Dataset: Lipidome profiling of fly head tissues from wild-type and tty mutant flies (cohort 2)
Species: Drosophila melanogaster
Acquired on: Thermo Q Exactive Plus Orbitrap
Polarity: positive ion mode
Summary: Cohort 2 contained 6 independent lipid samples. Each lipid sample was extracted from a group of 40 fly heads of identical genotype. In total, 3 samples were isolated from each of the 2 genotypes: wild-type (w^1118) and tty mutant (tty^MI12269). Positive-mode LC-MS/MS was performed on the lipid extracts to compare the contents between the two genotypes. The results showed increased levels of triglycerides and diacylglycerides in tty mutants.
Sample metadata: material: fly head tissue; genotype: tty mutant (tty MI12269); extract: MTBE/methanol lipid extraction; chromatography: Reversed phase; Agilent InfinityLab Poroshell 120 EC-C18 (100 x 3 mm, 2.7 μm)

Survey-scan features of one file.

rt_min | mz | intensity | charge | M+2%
13.00 | 659.511 | 1.7e7 | 1 | 9
13.00 | 681.493 | 3.6e6 | 1 | -
13.03 | 538.519 | 3.9e6 | 1 | 8
13.04 | 550.628 | 2.8e7 | 1 | 8
13.04 | 779.537 | 1.3e7 | - | -
13.04 | 447.346 | 2.4e6 | 1 | 6
13.04 | 759.561 | 2.2e6 | - | -
13.06 | 756.552 | 9.4e7 | 1 | 13
13.06 | 778.534 | 2.6e7 | - | -
13.06 | 716.566 | 1.9e7 | 1 | 10
13.06 | 738.547 | 1.2e7 | 1 | 11
13.06 | 698.555 | 3.6e6 | 1 | 13
13.06 | 676.490 | 2.1e6 | 1 | 12
13.10 | 531.401 | 5.2e6 | 1 | -
13.10 | 780.539 | 1.8e6 | - | -
13.12 | 706.537 | 9.6e6 | - | -
13.12 | 744.552 | 6.7e6 | - | -
13.12 | 526.446 | 6.5e6 | 1 | 8
13.12 | 519.401 | 2.3e6 | 1 | 8
13.12 | 766.534 | 1.5e6 | - | -
13.15 | 662.530 | 3.1e7 | 1 | 3
13.15 | 683.509 | 1.1e7 | - | -
13.15 | 707.540 | 4.2e6 | - | -
13.15 | 514.446 | 3.4e6 | - | -
13.15 | 745.556 | 3.1e6 | - | -
13.16 | 738.645 | 6.1e6 | - | -
13.17 | 714.506 | 7.8e7 | - | -
13.17 | 661.527 | 7.3e7 | - | -
13.17 | 804.550 | 1.9e7 | 1 | 13
13.17 | 736.487 | 1.1e7 | 1 | -
13.17 | 684.512 | 4.4e6 | - | -
13.17 | 785.577 | 2.5e6 | - | -
13.18 | 507.401 | 1.2e7 | 1 | 6
13.18 | 739.649 | 2.8e6 | - | -
13.18 | 790.559 | 1.6e6 | - | -
13.18 | 722.553 | 1.4e6 | 1 | 13
13.21 | 782.568 | 1.0e8 | 1 | 13
13.21 | 715.509 | 3.5e7 | 1 | 4
13.21 | 502.446 | 2.3e7 | 1 | -
13.21 | 754.534 | 1.4e7 | 1 | -
